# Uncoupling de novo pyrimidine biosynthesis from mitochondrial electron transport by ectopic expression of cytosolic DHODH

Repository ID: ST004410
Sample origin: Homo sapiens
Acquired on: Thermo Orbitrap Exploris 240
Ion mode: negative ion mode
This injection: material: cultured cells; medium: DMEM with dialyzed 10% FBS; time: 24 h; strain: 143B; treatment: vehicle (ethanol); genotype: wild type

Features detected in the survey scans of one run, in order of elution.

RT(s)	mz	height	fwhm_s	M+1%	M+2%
677	271.228	1.9e5	19	-	-
677	115.076	1.4e5	11	-	-
677	518.008	5.2e5	12	-	-
678	60.992	1.5e6	7	-	-
678	102.056	1.8e5	5	-	-
679	202.072	2.1e5	21	-	-
680	265.057	3.0e5	8	-	-
681	294.916	5.9e5	19	-	-
681	145.098	3.9e5	13	-	-
681	492.861	2.3e5	25	-	-
682	116.929	1.7e6	4	-	-
682	78.959	1.0e6	4	-	-
682	392.892	5.3e5	6	-	-
683	343.043	4.2e5	20	-	-
683	134.047	1.5e5	7	-	-
683	448.897	1.2e5	6	-	-
684	237.134	2.9e5	24	-	-
684	416.866	1.7e5	11	-	-
685	174.954	2.0e5	16	-	-
685	87.045	1.5e5	12	-	-
685	270.215	1.4e5	8	-	-
686	316.897	2.6e5	34	-	-
686	96.960	2.1e5	20	-	-
687	213.150	1.7e5	11	-	-
687	331.000	1.6e5	8	-	-
688	470.879	4.6e5	24	-	-
690	116.929	1.8e6	5	-	-
692	236.931	2.9e5	45	-	-
692	184.961	1.8e5	23	-	-
692	194.906	1.1e6	16	-	-
692	216.854	6.1e5	7	-	-
692	134.895	4.6e5	14	-	-
692	175.960	1.7e5	14	-	-
692	281.161	1.7e5	17	-	-
693	196.895	1.7e6	13	-	-
694	117.929	4.1e5	17	-	-
695	178.884	2.6e5	14	-	-
695	114.934	1.9e5	6	-	-
696	344.319	3.4e5	45	-	-
696	296.820	2.4e5	7	-	-
699	226.862	6.1e5	26	-	-
699	195.906	1.8e5	10	-	-
699	249.885	1.6e5	7	-	-
700	416.866	1.6e5	9	-	-
702	213.150	2.2e5	8	-	-
703	196.976	1.3e6	11	-	-
703	185.155	2.0e5	10	-	-
703	165.041	1.5e5	6	-	-
705	199.134	2.9e5	25	-	-
706	112.937	7.3e5	7	-	-
706	157.087	3.2e5	16	-	-
706	96.960	1.9e5	6	-	-
706	131.035	1.6e5	17	-	-
707	61.012	1.8e5	7	-	-
707	213.186	1.4e5	13	-	-
708	592.830	1.7e5	8	-	-
708	111.009	1.6e5	7	-	-
709	269.249	2.5e5	23	-	-
709	175.960	1.9e5	22	-	-
710	448.897	2.6e5	6	-	-
711	271.228	2.2e5	8	-	-
711	392.876	1.9e5	10	-	-
711	82.030	1.7e5	10	-	-
714	96.960	2.7e5	6	-	-
714	84.009	2.4e5	29	-	-
714	258.913	1.6e5	6	-	-
714	165.041	1.6e5	4	-	-
714	430.993	1.6e5	9	-	-
715	116.929	1.3e6	11	-	-
715	87.045	1.9e5	18	-	-
716	248.887	1.4e5	7	-	-
717	213.150	1.9e5	7	-	-
717	85.030	1.8e5	8	-	-
718	668.825	1.7e5	9	-	-
719	60.009	7.1e5	67	-	-
719	157.123	2.5e5	37	-	-
719	249.885	1.3e5	7	-	-
721	90.971	1.7e5	20	-	-
721	392.876	2.3e5	12	-	-
722	82.030	2.1e5	5	-	-
723	89.024	6.2e5	52	-	-
723	388.867	1.8e5	6	-	-
723	185.155	1.6e5	36	-	-
723	416.866	1.5e5	9	-	-
723	255.224	1.5e5	8	-	-
724	60.991	8.8e5	6	-	-
724	61.000	6.7e5	4	-	-
724	184.961	3.6e5	5	-	-
724	314.890	1.5e5	8	-	-
725	60.986	6.0e5	14	-	-
725	115.004	2.4e5	5	-	-
725	85.030	2.3e5	15	-	-
726	746.813	2.6e5	8	-	-
726	115.076	2.2e5	5	-	-
727	116.929	1.7e6	4	-	-
727	216.925	2.1e5	20	-	-
731	234.936	2.0e5	13	-	-
731	407.838	1.5e5	8	-	-
732	239.140	3.6e5	48	-	-
733	60.986	6.1e5	7	-	-
